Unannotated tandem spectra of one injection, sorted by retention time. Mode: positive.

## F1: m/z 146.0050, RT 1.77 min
71.928 = 22 | 77.990 = 25 | 86.001 = 25 | 86.992 = 89 | 90.948 = 60 | 95.009 = 88 | 95.998 = 89 | 100.936 = 42 | 104.016 = 35 | 116.906 = 46 |
116.927 = 33 | 117.911 = 23 | 123.991 = 28 | 124.990 = 33 | 125.016 = 28 | 134.919 = 100 | 135.920 = 27 | 136.916 = 22

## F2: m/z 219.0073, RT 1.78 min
80.975 = 6 | 90.953 = 6 | 98.999 = 8 | 115.020 = 5 | 122.982 = 10 | 134.957 = 8 | 137.947 = 7 | 139.000 = 7 | 140.995 = 31 | 143.932 = 17 |
143.964 = 11 | 143.984 = 40 | 157.009 = 10 | 158.953 = 16 | 159.006 = 100 | 196.963 = 8 | 200.991 = 11 | 219.007 = 30

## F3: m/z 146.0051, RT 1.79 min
70.958 = 36 | 71.930 = 15 | 72.937 = 21 | 76.994 = 15 | 77.987 = 26 | 86.002 = 28 | 86.995 = 30 | 88.963 = 17 | 90.947 = 22 | 95.009 = 100 |
95.999 = 81 | 104.013 = 35 | 107.964 = 18 | 116.975 = 12 | 124.989 = 10 | 126.979 = 9 | 134.920 = 31 | 136.935 = 16

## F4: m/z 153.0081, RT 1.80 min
78.995 = 44 | 79.020 = 14 | 90.948 = 7 | 97.007 = 100 | 101.015 = 22 | 104.993 = 12 | 106.973 = 8 | 108.990 = 16 | 110.018 = 16 | 115.017 = 10 |
118.016 = 16 | 122.969 = 10 | 123.006 = 35 | 138.997 = 11 | 140.004 = 7 | 140.982 = 46 | 141.017 = 43 | 141.989 = 10

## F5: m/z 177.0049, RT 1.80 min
76.999 = 8 | 78.988 = 6 | 86.003 = 39 | 86.994 = 18 | 87.998 = 10 | 91.055 = 6 | 95.009 = 100 | 96.007 = 26 | 97.006 = 15 | 104.014 = 36 |
105.011 = 9 | 108.000 = 7 | 116.006 = 19 | 117.003 = 15 | 117.997 = 5 | 125.009 = 9 | 146.009 = 7 | 147.005 = 13

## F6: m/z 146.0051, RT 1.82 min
71.929 = 22 | 72.937 = 59 | 77.987 = 60 | 86.004 = 19 | 88.968 = 33 | 89.940 = 23 | 90.947 = 97 | 94.996 = 24 | 95.010 = 70 | 95.998 = 51 |
104.012 = 92 | 116.006 = 100 | 116.904 = 23 | 117.976 = 20 | 125.008 = 68 | 125.984 = 30 | 134.918 = 38 | 136.912 = 50

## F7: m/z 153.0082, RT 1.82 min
74.929 = 9 | 78.996 = 59 | 88.992 = 8 | 90.979 = 10 | 97.008 = 100 | 101.014 = 19 | 104.962 = 9 | 104.995 = 11 | 108.993 = 11 | 109.012 = 8 |
110.019 = 20 | 118.019 = 13 | 122.970 = 25 | 123.009 = 33 | 125.001 = 14 | 140.977 = 8 | 141.016 = 37 | 141.988 = 16

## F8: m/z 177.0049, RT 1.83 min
76.997 = 6 | 86.003 = 32 | 86.994 = 24 | 87.991 = 4 | 88.002 = 4 | 95.009 = 100 | 96.004 = 25 | 97.002 = 12 | 104.013 = 55 | 105.013 = 13 |
108.000 = 4 | 116.006 = 21 | 117.003 = 12 | 118.000 = 6 | 125.009 = 9 | 126.007 = 8 | 146.007 = 7 | 147.006 = 10

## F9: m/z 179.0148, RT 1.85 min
91.054 = 6 | 92.056 = 8 | 95.008 = 5 | 97.005 = 17 | 98.004 = 9 | 99.004 = 10 | 101.003 = 46 | 119.015 = 17 | 119.048 = 7 | 124.963 = 8 |
134.957 = 8 | 140.011 = 57 | 142.976 = 64 | 143.979 = 17 | 144.988 = 6 | 159.007 = 100 | 160.005 = 8 | 174.987 = 9

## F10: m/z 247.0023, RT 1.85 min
90.902 = 22 | 109.976 = 10 | 123.009 = 5 | 125.000 = 28 | 125.971 = 12 | 126.923 = 6 | 140.995 = 16 | 143.011 = 54 | 143.983 = 39 | 144.016 = 6 |
153.894 = 52 | 159.006 = 93 | 168.916 = 39 | 168.990 = 42 | 171.905 = 55 | 186.927 = 56 | 187.002 = 100 | 189.915 = 16

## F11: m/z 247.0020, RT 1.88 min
90.902 = 13 | 97.008 = 14 | 99.004 = 7 | 125.001 = 22 | 125.971 = 7 | 140.998 = 21 | 142.990 = 11 | 143.011 = 59 | 143.983 = 72 | 153.893 = 29 |
159.006 = 100 | 168.918 = 26 | 168.991 = 40 | 171.904 = 50 | 185.007 = 6 | 186.929 = 74 | 187.004 = 85 | 189.915 = 17

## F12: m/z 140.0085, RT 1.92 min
78.886 = 15 | 78.997 = 54 | 79.021 = 10 | 80.991 = 20 | 88.992 = 11 | 90.000 = 10 | 90.984 = 15 | 96.989 = 15 | 97.007 = 75 | 99.003 = 100 |
101.990 = 13 | 102.993 = 14 | 108.968 = 11 | 117.012 = 10 | 122.991 = 10 | 123.972 = 15 | 124.967 = 9 | 125.002 = 21

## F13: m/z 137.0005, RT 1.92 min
73.935 = 4 | 76.998 = 10 | 77.987 = 39 | 85.976 = 3 | 86.005 = 19 | 86.992 = 100 | 87.926 = 3 | 87.991 = 3 | 95.009 = 78 | 95.998 = 96 |
97.003 = 8 | 99.003 = 4 | 102.946 = 8 | 104.013 = 54 | 105.007 = 10 | 116.002 = 6 | 118.948 = 5 | 125.008 = 16

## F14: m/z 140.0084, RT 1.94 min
78.997 = 45 | 80.993 = 6 | 88.990 = 8 | 90.991 = 6 | 97.007 = 100 | 98.004 = 9 | 98.974 = 7 | 99.002 = 65 | 110.009 = 6 | 111.989 = 7 |
117.011 = 7 | 118.010 = 8 | 118.997 = 7 | 119.015 = 13 | 122.983 = 24 | 124.963 = 8 | 125.974 = 10 | 127.001 = 8

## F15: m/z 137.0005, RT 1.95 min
73.028 = 4 | 76.998 = 17 | 77.971 = 6 | 77.988 = 15 | 78.987 = 9 | 79.021 = 3 | 86.003 = 20 | 86.952 = 4 | 86.992 = 100 | 87.998 = 4 |
90.000 = 7 | 94.987 = 6 | 95.008 = 84 | 95.998 = 86 | 97.008 = 6 | 99.001 = 4 | 104.015 = 38 | 125.008 = 13

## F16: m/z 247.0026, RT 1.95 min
90.904 = 9 | 108.913 = 16 | 109.979 = 9 | 125.003 = 27 | 126.923 = 11 | 127.987 = 10 | 140.997 = 29 | 143.012 = 43 | 143.983 = 45 | 153.893 = 31 |
159.006 = 100 | 166.995 = 10 | 168.917 = 21 | 168.991 = 32 | 171.903 = 36 | 186.928 = 72 | 187.002 = 71 | 189.917 = 24

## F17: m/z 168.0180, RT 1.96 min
87.018 = 12 | 97.006 = 7 | 99.006 = 9 | 100.001 = 42 | 101.003 = 19 | 101.999 = 100 | 102.967 = 7 | 102.994 = 6 | 108.016 = 54 | 109.005 = 37 |
110.011 = 7 | 111.004 = 27 | 137.015 = 12 | 138.021 = 28 | 138.990 = 21 | 152.002 = 13 | 155.022 = 9 | 159.003 = 7

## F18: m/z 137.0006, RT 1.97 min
73.904 = 7 | 76.997 = 9 | 77.987 = 37 | 79.021 = 4 | 79.041 = 4 | 86.003 = 38 | 86.992 = 96 | 87.996 = 7 | 95.009 = 100 | 95.997 = 77 |
97.004 = 10 | 99.002 = 5 | 101.012 = 4 | 102.953 = 5 | 104.014 = 54 | 107.000 = 4 | 117.917 = 4 | 125.010 = 4

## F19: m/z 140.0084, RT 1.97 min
76.961 = 13 | 78.984 = 18 | 78.999 = 39 | 79.020 = 9 | 88.990 = 20 | 97.008 = 100 | 99.003 = 31 | 104.958 = 11 | 106.945 = 16 | 110.007 = 12 |
113.019 = 12 | 116.970 = 8 | 117.006 = 11 | 120.994 = 14 | 123.001 = 10 | 123.990 = 8 | 124.966 = 22 | 125.001 = 20

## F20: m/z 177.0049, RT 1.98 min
77.993 = 4 | 86.003 = 20 | 86.993 = 17 | 87.996 = 7 | 95.009 = 100 | 96.006 = 21 | 96.999 = 9 | 104.014 = 32 | 105.012 = 14 | 106.999 = 4 |
108.995 = 8 | 116.005 = 20 | 117.002 = 13 | 118.000 = 9 | 125.011 = 16 | 126.009 = 8 | 146.007 = 7 | 147.005 = 5

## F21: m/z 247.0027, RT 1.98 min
90.903 = 19 | 99.000 = 8 | 108.914 = 10 | 125.002 = 18 | 126.924 = 9 | 140.995 = 17 | 143.012 = 29 | 143.983 = 18 | 153.894 = 30 | 153.971 = 10 |
159.007 = 100 | 168.916 = 18 | 168.992 = 13 | 171.905 = 59 | 186.927 = 47 | 187.002 = 34 | 189.913 = 14 | 204.945 = 4

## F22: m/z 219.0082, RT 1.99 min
86.989 = 6 | 90.980 = 4 | 104.956 = 4 | 122.986 = 4 | 125.968 = 12 | 140.996 = 21 | 142.923 = 4 | 143.931 = 4 | 143.984 = 34 | 145.986 = 7 |
157.010 = 5 | 158.952 = 27 | 159.006 = 100 | 160.009 = 7 | 161.002 = 8 | 174.049 = 4 | 176.986 = 4 | 219.010 = 10

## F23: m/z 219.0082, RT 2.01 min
80.992 = 5 | 96.999 = 3 | 98.995 = 5 | 122.985 = 3 | 125.972 = 3 | 134.957 = 6 | 137.943 = 2 | 137.986 = 2 | 140.996 = 11 | 143.931 = 9 |
143.982 = 32 | 145.976 = 4 | 152.965 = 6 | 158.954 = 14 | 159.007 = 100 | 171.000 = 3 | 201.004 = 3 | 219.007 = 8

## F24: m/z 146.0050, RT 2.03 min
72.938 = 55 | 86.004 = 100 | 86.994 = 66 | 88.969 = 58 | 90.944 = 43 | 91.948 = 33 | 95.009 = 33 | 95.998 = 91 | 103.955 = 37 | 104.015 = 44 |
108.957 = 78 | 119.919 = 39 | 123.990 = 27 | 125.005 = 46 | 125.960 = 28 | 126.968 = 30 | 134.919 = 76 | 136.916 = 41

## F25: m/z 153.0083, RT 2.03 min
78.995 = 65 | 79.017 = 9 | 90.979 = 13 | 91.950 = 9 | 97.008 = 100 | 101.012 = 36 | 104.960 = 8 | 104.996 = 16 | 106.976 = 8 | 108.990 = 15 |
110.019 = 53 | 118.016 = 14 | 123.007 = 52 | 125.959 = 8 | 138.998 = 8 | 140.981 = 35 | 141.014 = 52 | 141.987 = 21

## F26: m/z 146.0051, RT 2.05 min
71.929 = 22 | 74.010 = 30 | 77.989 = 51 | 86.970 = 50 | 86.991 = 52 | 87.903 = 35 | 88.969 = 57 | 90.945 = 94 | 95.010 = 100 | 104.012 = 42 |
115.978 = 35 | 116.005 = 28 | 116.907 = 39 | 116.980 = 64 | 117.906 = 30 | 130.077 = 23 | 134.919 = 96 | 136.918 = 48

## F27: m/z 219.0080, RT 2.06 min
79.017 = 8 | 88.991 = 5 | 97.008 = 7 | 99.003 = 4 | 129.007 = 4 | 140.995 = 27 | 143.983 = 48 | 145.979 = 3 | 146.090 = 3 | 156.948 = 6 |
158.955 = 9 | 159.007 = 100 | 168.956 = 3 | 170.997 = 6 | 172.925 = 3 | 200.999 = 6 | 202.990 = 3 | 219.010 = 19

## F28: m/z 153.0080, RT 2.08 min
74.927 = 5 | 78.995 = 29 | 79.020 = 11 | 90.977 = 10 | 97.008 = 100 | 101.014 = 15 | 104.993 = 17 | 109.010 = 9 | 110.019 = 34 | 118.016 = 12 |
122.970 = 11 | 123.008 = 18 | 124.986 = 7 | 138.999 = 7 | 140.980 = 23 | 141.016 = 24 | 141.987 = 15 | 150.969 = 7

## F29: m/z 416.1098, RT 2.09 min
162.053 = 4 | 212.086 = 3 | 269.071 = 3 | 296.110 = 3 | 300.097 = 3 | 332.091 = 5 | 333.098 = 4 | 344.092 = 3 | 346.116 = 10 | 360.128 = 4 |
370.111 = 19 | 371.119 = 5 | 386.101 = 7 | 388.117 = 22 | 398.103 = 18 | 400.077 = 3 | 402.102 = 4 | 416.115 = 100

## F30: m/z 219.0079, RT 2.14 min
80.988 = 3 | 99.004 = 4 | 120.984 = 3 | 122.985 = 6 | 125.974 = 3 | 129.038 = 3 | 132.086 = 3 | 140.999 = 9 | 143.929 = 8 | 143.982 = 44 |
157.005 = 4 | 158.004 = 4 | 158.955 = 5 | 159.007 = 100 | 168.946 = 3 | 200.959 = 3 | 200.997 = 10 | 219.008 = 10

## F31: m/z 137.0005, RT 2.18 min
77.988 = 22 | 78.989 = 5 | 86.002 = 16 | 86.992 = 72 | 87.999 = 12 | 95.009 = 88 | 95.070 = 4 | 95.998 = 100 | 96.038 = 6 | 97.004 = 22 |
102.014 = 5 | 102.954 = 5 | 104.014 = 63 | 108.012 = 8 | 109.011 = 5 | 113.049 = 4 | 116.005 = 11 | 118.948 = 6

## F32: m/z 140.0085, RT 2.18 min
78.997 = 43 | 79.017 = 39 | 80.994 = 28 | 94.972 = 11 | 96.026 = 18 | 97.007 = 100 | 98.986 = 22 | 99.003 = 77 | 106.955 = 13 | 108.969 = 16 |
113.019 = 16 | 115.021 = 22 | 120.029 = 17 | 124.048 = 14 | 124.965 = 24 | 125.973 = 22 | 126.997 = 13 | 127.955 = 11

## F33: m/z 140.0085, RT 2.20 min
77.986 = 9 | 78.981 = 13 | 78.997 = 15 | 79.016 = 7 | 80.992 = 40 | 88.988 = 13 | 96.963 = 18 | 97.007 = 100 | 99.003 = 85 | 101.997 = 6 |
108.990 = 6 | 109.976 = 11 | 110.992 = 7 | 117.014 = 12 | 119.016 = 13 | 124.966 = 29 | 125.001 = 4 | 125.967 = 17

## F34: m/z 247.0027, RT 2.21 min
90.903 = 14 | 92.901 = 6 | 108.915 = 9 | 125.001 = 15 | 140.997 = 19 | 143.011 = 48 | 143.984 = 25 | 153.893 = 25 | 159.006 = 100 | 168.918 = 47 |
168.991 = 32 | 171.883 = 5 | 171.904 = 40 | 171.982 = 7 | 186.928 = 59 | 187.002 = 42 | 189.917 = 18 | 204.936 = 6

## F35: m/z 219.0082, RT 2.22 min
80.916 = 6 | 92.976 = 6 | 97.009 = 13 | 99.003 = 9 | 122.985 = 7 | 125.970 = 7 | 134.958 = 11 | 141.000 = 13 | 141.988 = 9 | 143.928 = 7 |
143.982 = 55 | 145.972 = 7 | 149.999 = 6 | 158.954 = 29 | 159.007 = 100 | 170.987 = 6 | 200.996 = 13 | 219.012 = 37

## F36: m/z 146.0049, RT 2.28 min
70.959 = 17 | 71.930 = 40 | 76.989 = 15 | 86.005 = 16 | 86.991 = 17 | 89.913 = 13 | 90.947 = 55 | 95.008 = 55 | 95.998 = 34 | 98.967 = 14 |
104.015 = 43 | 109.958 = 12 | 115.977 = 15 | 116.909 = 28 | 124.994 = 15 | 134.920 = 100 | 135.921 = 23 | 136.917 = 50

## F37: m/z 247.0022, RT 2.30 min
90.904 = 17 | 108.909 = 10 | 124.999 = 21 | 125.972 = 11 | 140.996 = 22 | 143.010 = 40 | 143.983 = 39 | 153.891 = 29 | 159.006 = 100 | 168.917 = 56 |
168.993 = 33 | 171.904 = 59 | 185.006 = 5 | 186.928 = 89 | 187.001 = 51 | 189.911 = 12 | 190.917 = 5 | 204.941 = 20

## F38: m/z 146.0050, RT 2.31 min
72.936 = 42 | 79.020 = 15 | 86.005 = 21 | 86.992 = 19 | 90.947 = 49 | 91.948 = 16 | 95.008 = 23 | 95.998 = 100 | 100.947 = 27 | 104.009 = 45 |
104.910 = 15 | 116.005 = 26 | 116.909 = 45 | 118.946 = 15 | 120.917 = 15 | 120.930 = 15 | 134.919 = 68 | 136.913 = 24

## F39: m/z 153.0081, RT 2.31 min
78.996 = 39 | 79.019 = 9 | 88.990 = 10 | 97.007 = 100 | 101.012 = 6 | 104.992 = 11 | 108.988 = 11 | 109.009 = 7 | 110.017 = 16 | 118.015 = 15 |
120.989 = 7 | 122.970 = 13 | 123.007 = 27 | 124.986 = 8 | 138.998 = 11 | 140.980 = 9 | 141.015 = 21 | 141.987 = 10

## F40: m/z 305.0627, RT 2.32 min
91.054 = 13 | 111.040 = 7 | 121.025 = 74 | 136.991 = 8 | 139.039 = 100 | 151.957 = 10 | 157.029 = 9 | 161.018 = 4 | 167.030 = 6 | 175.079 = 5 |
181.010 = 6 | 185.009 = 7 | 186.930 = 10 | 202.985 = 6 | 227.008 = 10 | 228.918 = 9

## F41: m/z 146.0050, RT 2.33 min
70.956 = 41 | 71.925 = 18 | 82.006 = 23 | 86.001 = 18 | 90.948 = 27 | 95.006 = 45 | 104.015 = 51 | 105.916 = 15 | 106.978 = 21 | 108.961 = 29 |
116.004 = 19 | 116.914 = 51 | 117.918 = 22 | 118.931 = 18 | 133.949 = 16 | 134.919 = 100 | 134.978 = 21 | 135.918 = 24

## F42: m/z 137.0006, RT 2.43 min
70.981 = 3 | 74.973 = 5 | 77.988 = 27 | 78.012 = 3 | 86.003 = 34 | 86.993 = 48 | 87.929 = 5 | 87.994 = 6 | 88.093 = 4 | 95.009 = 100 |
95.998 = 55 | 97.004 = 9 | 99.001 = 4 | 104.014 = 45 | 104.037 = 6 | 107.990 = 5 | 116.006 = 22 | 125.010 = 16

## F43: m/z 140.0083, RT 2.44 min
77.990 = 10 | 78.997 = 27 | 79.019 = 17 | 80.993 = 44 | 88.994 = 11 | 97.007 = 92 | 99.003 = 100 | 99.999 = 15 | 101.002 = 8 | 102.968 = 15 |
117.013 = 12 | 118.992 = 17 | 120.990 = 27 | 124.966 = 66 | 125.961 = 13

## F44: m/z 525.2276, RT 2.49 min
79.054 = 16 | 81.068 = 27 | 93.070 = 49 | 95.085 = 17 | 105.070 = 19 | 121.100 = 47 | 123.116 = 29 | 149.061 = 44 | 159.044 = 23 | 167.108 = 15 |
169.124 = 26 | 175.040 = 53 | 177.056 = 100 | 179.071 = 28 | 311.144 = 21 | 331.176 = 24 | 489.207 = 23 | 507.218 = 16

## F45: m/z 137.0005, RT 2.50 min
71.006 = 4 | 77.000 = 7 | 77.985 = 13 | 78.994 = 5 | 80.015 = 4 | 86.004 = 53 | 86.992 = 83 | 87.926 = 6 | 87.997 = 6 | 95.009 = 100 |
95.998 = 81 | 104.014 = 47 | 107.001 = 8 | 107.991 = 5 | 108.993 = 3 | 116.005 = 12 | 120.966 = 3 | 125.011 = 4

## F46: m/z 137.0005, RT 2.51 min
77.987 = 31 | 78.008 = 7 | 78.996 = 5 | 80.017 = 5 | 81.062 = 6 | 86.005 = 12 | 86.992 = 82 | 87.056 = 5 | 88.994 = 5 | 95.009 = 100 |
95.999 = 80 | 100.975 = 6 | 102.952 = 6 | 104.014 = 54 | 107.001 = 8 | 116.004 = 8 | 118.954 = 7 | 125.011 = 15

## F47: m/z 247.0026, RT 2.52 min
124.019 = 9 | 125.001 = 31 | 125.971 = 7 | 140.996 = 13 | 143.012 = 65 | 143.983 = 46 | 153.893 = 15 | 159.007 = 100 | 168.916 = 25 | 168.992 = 21 |
171.905 = 36 | 186.929 = 53 | 187.002 = 73 | 189.919 = 9 | 190.011 = 6 | 210.995 = 6 | 211.995 = 6 | 226.001 = 6

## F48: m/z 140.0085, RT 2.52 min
78.994 = 15 | 81.017 = 16 | 90.982 = 12 | 92.989 = 34 | 95.961 = 12 | 96.983 = 14 | 97.008 = 100 | 99.002 = 64 | 106.951 = 31 | 107.008 = 17 |
109.008 = 16 | 110.009 = 32 | 110.951 = 16 | 117.014 = 12 | 118.979 = 13 | 124.963 = 23 | 124.991 = 29 | 126.986 = 11

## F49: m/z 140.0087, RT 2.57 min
78.968 = 12 | 78.996 = 37 | 80.991 = 43 | 90.986 = 8 | 97.009 = 100 | 99.003 = 78 | 101.996 = 19 | 107.959 = 8 | 110.941 = 8 | 115.015 = 7 |
117.013 = 17 | 118.001 = 12 | 122.972 = 11 | 124.963 = 24 | 125.950 = 8 | 125.976 = 10 | 126.984 = 11 | 127.952 = 12

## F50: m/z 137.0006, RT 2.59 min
77.000 = 11 | 77.987 = 23 | 79.009 = 3 | 86.003 = 22 | 86.992 = 80 | 87.987 = 6 | 95.008 = 100 | 95.998 = 82 | 97.995 = 2 | 99.002 = 8 |
102.961 = 4 | 104.014 = 49 | 107.002 = 4 | 107.997 = 8 | 115.020 = 4 | 116.003 = 10 | 120.962 = 4 | 125.012 = 9

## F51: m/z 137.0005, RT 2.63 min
76.997 = 7 | 77.989 = 48 | 86.002 = 19 | 86.993 = 86 | 87.992 = 5 | 88.010 = 4 | 90.950 = 9 | 94.859 = 4 | 95.009 = 100 | 95.998 = 90 |
97.005 = 18 | 104.013 = 54 | 105.018 = 5 | 116.006 = 30 | 116.131 = 4 | 116.996 = 5 | 118.945 = 5 | 125.011 = 8

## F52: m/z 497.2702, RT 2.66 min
93.069 = 56 | 109.100 = 62 | 121.102 = 51 | 143.084 = 39 | 147.079 = 62 | 155.084 = 50 | 159.118 = 60 | 185.094 = 59 | 197.136 = 69 | 211.115 = 41 |
213.128 = 41 | 239.141 = 42 | 243.137 = 43 | 253.203 = 48 | 271.207 = 71 | 272.208 = 52 | 281.191 = 70 | 299.195 = 100

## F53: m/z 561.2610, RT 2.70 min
321.182 = 1 | 339.190 = 1 | 501.247 = 45 | 502.250 = 10 | 503.256 = 1 | 561.269 = 100

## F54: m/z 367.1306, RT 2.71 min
98.975 = 100 | 116.985 = 50 | 131.087 = 12 | 133.101 = 12 | 134.996 = 44 | 145.100 = 13 | 153.008 = 14 | 158.996 = 43 | 173.097 = 14 | 177.008 = 52 |
183.116 = 16 | 185.133 = 13 | 195.001 = 25 | 253.193 = 14 | 259.108 = 36 | 268.116 = 34 | 277.116 = 19 | 281.189 = 31

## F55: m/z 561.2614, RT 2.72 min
85.027 = 1 | 145.099 = 1 | 155.084 = 1 | 159.081 = 1 | 169.101 = 1 | 173.094 = 1 | 211.147 = 1 | 225.127 = 2 | 301.029 = 1 | 339.198 = 1 |
452.662 = 1 | 461.073 = 1 | 473.251 = 1 | 501.247 = 38 | 502.249 = 7 | 503.090 = 1 | 503.254 = 1 | 561.269 = 100

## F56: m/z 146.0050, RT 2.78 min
72.935 = 27 | 74.938 = 26 | 76.997 = 46 | 78.010 = 25 | 86.989 = 35 | 90.949 = 26 | 91.055 = 19 | 95.009 = 100 | 96.001 = 19 | 100.977 = 25 |
101.908 = 17 | 104.003 = 24 | 108.945 = 39 | 116.909 = 29 | 116.978 = 18 | 117.974 = 26 | 134.917 = 45 | 138.978 = 29

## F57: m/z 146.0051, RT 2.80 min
72.937 = 28 | 76.989 = 15 | 77.980 = 11 | 78.988 = 10 | 86.994 = 27 | 88.968 = 20 | 95.009 = 100 | 95.998 = 49 | 104.015 = 14 | 116.006 = 32 |
116.908 = 16 | 118.005 = 12 | 118.923 = 12 | 120.945 = 13 | 133.911 = 10 | 134.921 = 52 | 136.913 = 38 | 142.944 = 12

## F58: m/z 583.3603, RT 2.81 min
79.019 = 100 | 131.077 = 24 | 133.101 = 26 | 145.100 = 37 | 147.117 = 25 | 159.119 = 27 | 162.057 = 75 | 173.131 = 22 | 177.168 = 26 | 187.149 = 33 |
189.167 = 61 | 199.150 = 23 | 337.106 = 98 | 338.105 = 36 | 394.316 = 21 | 405.314 = 55 | 451.320 = 44 | 469.331 = 49

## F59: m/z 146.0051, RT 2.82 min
72.932 = 22 | 74.934 = 23 | 76.998 = 33 | 86.002 = 52 | 87.904 = 28 | 91.056 = 29 | 95.010 = 84 | 100.940 = 36 | 102.946 = 33 | 104.012 = 68 |
106.983 = 21 | 115.976 = 76 | 118.068 = 34 | 126.009 = 45 | 126.976 = 32 | 134.913 = 100 | 136.913 = 43 | 137.918 = 41

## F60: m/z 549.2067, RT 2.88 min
133.100 = 16 | 134.958 = 18 | 135.115 = 11 | 150.950 = 30 | 168.962 = 13 | 269.111 = 24 | 270.115 = 9 | 271.062 = 100 | 271.130 = 40 | 272.065 = 13 |
301.143 = 20 | 302.147 = 14 | 309.130 = 10 | 311.144 = 10 | 435.176 = 25 | 453.179 = 54 | 454.183 = 14 | 471.190 = 48

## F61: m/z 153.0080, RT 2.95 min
74.929 = 20 | 87.922 = 8 | 88.997 = 7 | 89.905 = 4 | 97.007 = 100 | 101.014 = 45 | 104.996 = 7 | 105.989 = 9 | 108.992 = 7 | 110.018 = 21 |
115.016 = 35 | 118.019 = 18 | 122.962 = 5 | 123.007 = 6 | 132.013 = 16 | 139.920 = 8 | 140.981 = 13 | 141.016 = 47

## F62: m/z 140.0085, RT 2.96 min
78.994 = 47 | 80.993 = 15 | 88.992 = 11 | 90.894 = 14 | 92.995 = 30 | 97.006 = 59 | 99.002 = 100 | 110.008 = 15 | 118.993 = 16 | 123.976 = 6 |
124.963 = 27 | 125.001 = 10 | 127.948 = 6 | 134.954 = 12

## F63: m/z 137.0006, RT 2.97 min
76.998 = 3 | 77.988 = 32 | 78.994 = 4 | 81.002 = 4 | 86.003 = 35 | 86.993 = 70 | 87.927 = 8 | 87.997 = 10 | 95.009 = 89 | 95.999 = 100 |
97.000 = 3 | 100.984 = 3 | 104.014 = 59 | 107.001 = 6 | 108.880 = 3 | 109.989 = 4 | 116.991 = 4 | 125.008 = 6

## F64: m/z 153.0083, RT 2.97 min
78.998 = 100 | 87.890 = 14 | 88.965 = 13 | 90.999 = 14 | 97.008 = 91 | 101.017 = 43 | 104.996 = 12 | 106.975 = 12 | 107.072 = 16 | 109.964 = 20 |
110.014 = 21 | 115.014 = 12 | 118.017 = 23 | 120.992 = 17 | 123.006 = 29 | 124.012 = 16 | 140.979 = 33 | 141.012 = 18

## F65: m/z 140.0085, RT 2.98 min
78.993 = 44 | 79.980 = 26 | 90.970 = 20 | 90.992 = 28 | 97.008 = 100 | 99.003 = 53 | 109.978 = 12 | 110.009 = 17 | 117.012 = 29 | 125.002 = 27 |
125.144 = 26

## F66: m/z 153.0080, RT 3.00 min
74.930 = 9 | 77.017 = 5 | 78.992 = 13 | 79.023 = 5 | 94.971 = 5 | 97.007 = 100 | 104.995 = 11 | 105.044 = 5 | 107.948 = 5 | 108.986 = 7 |
109.008 = 7 | 110.021 = 5 | 116.984 = 5 | 123.003 = 11 | 140.978 = 9 | 141.016 = 23 | 141.985 = 18 | 148.988 = 6

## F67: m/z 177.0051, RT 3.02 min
76.996 = 5 | 77.987 = 4 | 86.003 = 21 | 87.000 = 8 | 87.992 = 6 | 95.009 = 100 | 96.006 = 37 | 97.003 = 8 | 104.014 = 52 | 105.012 = 14 |
108.993 = 5 | 116.005 = 17 | 117.003 = 19 | 117.999 = 7 | 125.010 = 15 | 126.008 = 9 | 146.007 = 4 | 147.002 = 5

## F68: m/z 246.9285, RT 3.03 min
90.903 = 22 | 97.007 = 6 | 108.912 = 13 | 125.000 = 24 | 126.924 = 8 | 140.997 = 26 | 143.012 = 69 | 143.984 = 39 | 153.893 = 40 | 159.007 = 100 |
168.917 = 42 | 168.990 = 33 | 171.905 = 57 | 171.975 = 9 | 186.928 = 92 | 187.001 = 60 | 189.915 = 32 | 204.937 = 10

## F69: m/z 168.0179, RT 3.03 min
78.014 = 15 | 87.016 = 11 | 91.986 = 10 | 92.990 = 15 | 96.025 = 11 | 99.013 = 14 | 100.000 = 100 | 100.990 = 33 | 101.997 = 73 | 102.996 = 10 |
104.013 = 9 | 108.017 = 84 | 109.006 = 23 | 111.003 = 19 | 117.023 = 13 | 138.018 = 79 | 139.996 = 19 | 151.995 = 13

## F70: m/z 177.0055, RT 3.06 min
86.003 = 42 | 87.001 = 21 | 87.995 = 7 | 95.009 = 100 | 96.006 = 34 | 97.003 = 9 | 98.001 = 4 | 99.986 = 4 | 104.014 = 47 | 105.012 = 13 |
108.995 = 4 | 116.005 = 29 | 117.005 = 16 | 118.000 = 14 | 125.010 = 13 | 126.010 = 9 | 146.006 = 8 | 147.005 = 6

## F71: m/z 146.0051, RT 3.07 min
71.930 = 39 | 76.996 = 19 | 78.013 = 27 | 86.003 = 21 | 88.968 = 19 | 89.973 = 23 | 90.947 = 74 | 95.008 = 100 | 104.013 = 89 | 106.971 = 39 |
108.956 = 23 | 116.005 = 56 | 116.911 = 21 | 119.081 = 28 | 125.010 = 46 | 125.959 = 20 | 134.920 = 56 | 139.930 = 28

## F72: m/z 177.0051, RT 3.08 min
74.973 = 3 | 76.998 = 4 | 86.002 = 29 | 86.999 = 10 | 87.998 = 4 | 95.008 = 100 | 96.004 = 25 | 97.002 = 14 | 104.014 = 49 | 105.011 = 13 |
106.006 = 4 | 108.007 = 3 | 116.005 = 30 | 117.001 = 13 | 118.000 = 4 | 125.010 = 19 | 126.009 = 7 | 147.005 = 9

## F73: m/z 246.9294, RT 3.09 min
90.903 = 16 | 99.004 = 9 | 108.913 = 6 | 109.975 = 6 | 125.002 = 22 | 125.972 = 6 | 140.996 = 15 | 143.011 = 37 | 143.980 = 32 | 153.895 = 15 |
159.006 = 100 | 168.919 = 19 | 168.993 = 21 | 171.904 = 37 | 177.012 = 5 | 186.929 = 29 | 187.001 = 46 | 189.914 = 6

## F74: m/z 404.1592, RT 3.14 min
95.084 = 22 | 119.081 = 20 | 125.005 = 18 | 134.977 = 34 | 152.988 = 52 | 161.011 = 17 | 188.989 = 14 | 203.023 = 24 | 212.987 = 18 | 221.011 = 17 |
223.034 = 24 | 235.047 = 20 | 245.011 = 22 | 263.024 = 26 | 326.144 = 29 | 335.154 = 100 | 339.179 = 15 | 339.235 = 50

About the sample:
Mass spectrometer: Maxis II HD Bruker q-TOF
Preparation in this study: Pooled natural product standards from 96-well plates; single LC method for both polarities; Maxis II HD Bruker q-TOF, positive ESI, data-dependent MS/MS.
Run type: standard
Dataset: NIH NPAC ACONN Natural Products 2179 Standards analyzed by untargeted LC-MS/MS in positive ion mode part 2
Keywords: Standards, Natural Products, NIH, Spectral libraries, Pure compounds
